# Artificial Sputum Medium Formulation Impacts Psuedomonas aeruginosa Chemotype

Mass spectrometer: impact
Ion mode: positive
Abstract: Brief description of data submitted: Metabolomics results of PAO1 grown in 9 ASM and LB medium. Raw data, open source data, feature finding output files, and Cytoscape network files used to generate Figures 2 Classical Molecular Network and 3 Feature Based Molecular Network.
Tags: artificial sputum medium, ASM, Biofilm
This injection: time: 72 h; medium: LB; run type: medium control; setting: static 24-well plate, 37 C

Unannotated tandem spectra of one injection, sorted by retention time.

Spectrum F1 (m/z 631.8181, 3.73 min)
Large (>30%): 230.1126
Medium (5-30%): 337.2216,365.2166,213.0862,183.1482,155.0819,245.1267,70.0655,217.1324,609.3393,305.1486,231.1138,399.2038,361.1761

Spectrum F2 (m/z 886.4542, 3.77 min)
Large (>30%): 383.2276,627.3497
Medium (5-30%): 480.2811,229.1542,384.2312,286.1747,245.1277,628.3541,217.1343,337.2243,399.2033,724.4037,360.1908,263.1382

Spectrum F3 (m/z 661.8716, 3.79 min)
Large (>30%): 245.1129
Medium (5-30%): 583.3251,496.3116,246.1170,70.0667,244.1316,298.1726,86.0957,342.1786,397.2423,455.2638,148.0606,197.1291,584.3275

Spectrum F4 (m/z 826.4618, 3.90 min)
Large (>30%): 344.1806,583.3271,725.4189
Medium (5-30%): 227.1030,230.1125,197.1273,455.2670,395.2640,584.3300,707.4085,331.1630,726.4200,626.3499,608.3403

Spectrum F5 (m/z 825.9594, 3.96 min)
Large (>30%): 344.1817,583.3222,725.4178,227.1022
Medium (5-30%): 229.1548,345.1828,230.1140,331.1628,707.4113,197.1286,245.1140,263.1374,726.4249,395.2695

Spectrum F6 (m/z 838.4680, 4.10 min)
Large (>30%): 245.1129
Medium (5-30%): 583.3243,827.4232,453.2430,70.0654,455.2606,246.1170,653.3608,344.1815,211.1439,625.3690,173.1294,584.3287,229.1519

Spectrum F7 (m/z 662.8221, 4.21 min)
Large (>30%): 602.8010,603.3025
Medium (5-30%): 553.2645,603.8043,553.7687,213.1601,544.2669,594.2954,604.3026,114.0925,482.7284,605.8100,554.2662,544.7593

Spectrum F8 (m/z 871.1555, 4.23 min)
Large (>30%): 344.1805,602.8026,583.3218,340.1601,653.3593
Medium (5-30%): 345.1827,584.3225,342.1832,455.2630,603.3051,199.1071,472.2888,635.3555,227.1057

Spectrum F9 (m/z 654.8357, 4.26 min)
Large (>30%): 474.7433,213.1594,475.2487,114.0912
Medium (5-30%): 241.1546,216.1239,426.7178,70.0649,425.2134,198.1127,227.1023,475.7464,171.1503,426.2163

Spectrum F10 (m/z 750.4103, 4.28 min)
Large (>30%): 245.1122,583.3247
Medium (5-30%): 455.2637,200.1392,242.1494,246.1146,308.1960,342.1814,120.0804,472.2976,229.1556,584.3246,638.3521,537.3029

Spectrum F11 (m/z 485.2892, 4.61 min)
Large (>30%): 412.2852,337.2528,413.2867
Medium (5-30%): 319.2430,430.2930,158.0796,470.2898,213.1643,338.2555,199.1463,209.1313,227.1430,211.1469,229.1579

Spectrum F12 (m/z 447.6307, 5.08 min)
Large (>30%): 305.0810,268.0969,314.0849
Medium (5-30%): 298.0747,269.1018,280.0639,324.0528,316.0860,315.0900,342.0658,299.0811
Small (<5%): 281.0659,306.0802,258.0813

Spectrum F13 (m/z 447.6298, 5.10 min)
Large (>30%): 268.0968,305.0785,314.0848,269.1024
Medium (5-30%): 280.0627,324.0544,298.0743,281.0688,316.0871,342.0671,299.0776,306.0871,315.0916,106.0377

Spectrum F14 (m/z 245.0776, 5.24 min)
Large (>30%): 102.9700,159.0689,161.9978,172.0785,114.0965,154.0731
Medium (5-30%): 95.0873,186.0396,145.0047,136.0478,139.0854,120.0823,146.0017,173.0848

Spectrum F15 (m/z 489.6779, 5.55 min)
Large (>30%): 333.1120,342.1168,328.1010,319.0965
Medium (5-30%): 268.0970,305.0815,489.6784,314.0855,334.1161,370.0998,343.1195,269.0988
Small (<5%): 342.0634,335.1088

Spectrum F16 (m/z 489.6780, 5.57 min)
Large (>30%): 333.1122,342.1174,319.0960,268.0967
Medium (5-30%): 328.1019,489.6804,305.0802,334.1156,314.0863,269.0992,370.0977,343.1215,280.0649
Small (<5%): 320.0979

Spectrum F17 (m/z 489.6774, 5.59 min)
Large (>30%): 333.1111,342.1168,319.0960
Medium (5-30%): 328.1014,268.0967,305.0815,314.0862,334.1145,489.6778,280.0643,320.1003,329.1047
Small (<5%): 343.1198,269.1020

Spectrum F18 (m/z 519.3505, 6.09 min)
Large (>30%): 519.3498
Small (<5%): 410.3087,455.1569,136.0755,171.1000,269.1591,247.2097,311.0119,411.3029,297.1494,312.8111,86.0981,389.2104,457.1563

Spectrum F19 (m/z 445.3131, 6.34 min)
Large (>30%): 445.3134
Medium (5-30%): 145.0578,251.1437,133.0479,323.1528,114.0546,126.0512,147.1168,259.1349,367.1752,364.0686,183.0987
Small (<5%): 157.0163,181.0213

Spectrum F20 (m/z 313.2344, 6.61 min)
Large (>30%): 313.2356
Medium (5-30%): 268.0975,159.0148
Small (<5%): 130.0790,149.0610,201.1282,264.0134,213.1056,139.0759,165.1279,248.1043,172.2057,109.0650,191.1763

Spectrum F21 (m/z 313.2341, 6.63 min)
Large (>30%): 313.2341
Medium (5-30%): 268.0961,269.0995,116.0724,212.1056,95.0872,120.0355,99.0844,209.1256
Small (<5%): 105.0304,234.1828,281.1580,225.1105,283.2818

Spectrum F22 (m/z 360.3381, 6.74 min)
Large (>30%): 360.3396,324.3605,184.2059
Medium (5-30%): 325.3659,186.2206,256.9617,84.0884,151.1151,220.1708,249.0645,307.0407,69.0722,187.2311,218.1659

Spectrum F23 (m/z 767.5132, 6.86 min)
Large (>30%): 767.5142
Small (<5%): 421.2377,144.0735,98.0687,450.6531,272.1639,253.1062,535.1774,121.0678,279.1222,289.2516,585.1380,617.8535,154.1220

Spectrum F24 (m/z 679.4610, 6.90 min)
Large (>30%): 679.4594
Small (<5%): 269.0081,529.3176,120.0908,184.0715,81.0359,272.9286,551.2800,332.1661,438.5295,255.1382,116.0590,258.1071,459.3400

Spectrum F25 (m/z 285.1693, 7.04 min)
Large (>30%): 121.0133,137.0091,118.9984
Medium (5-30%): 122.0151,153.0027,104.9827,174.0561,203.0910,155.0198,107.0894
Small (<5%): 138.0086,149.0784,156.0058,84.0449

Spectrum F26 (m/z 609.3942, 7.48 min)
Large (>30%): 609.3980
Medium (5-30%): 121.0658,525.8928,339.1312,418.0255,184.0756,313.9117,451.0232,235.1355,267.1560,332.2405,250.1616,259.1676,509.2785

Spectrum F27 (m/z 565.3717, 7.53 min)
Large (>30%): 565.3719
Medium (5-30%): 529.8896,300.9126,563.3857,438.2985,203.1044,313.2708,530.8894,563.3190,153.0215,379.7304,204.0344,282.2810,371.1562

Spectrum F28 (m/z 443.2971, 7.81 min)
Large (>30%): 443.2973
Small (<5%): 184.0732,81.0316,213.9339,228.1441,123.0415,179.0629,210.9646,172.9686,324.0871,130.1026,279.0375,287.1422,212.1694

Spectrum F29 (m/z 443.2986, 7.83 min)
Large (>30%): 443.2978
Small (<5%): 397.3040,344.1738,106.0492,123.0765,236.1359,294.1360,252.1272,385.1611,116.0674,267.1227,278.8584,227.1107,164.9169

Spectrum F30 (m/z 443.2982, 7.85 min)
Large (>30%): 443.2980
Small (<5%): 209.1141,139.0536,111.0614,113.0615,386.0857,80.9495,158.0891,181.0488,267.1225,383.1682,397.2961,110.9754,257.1014
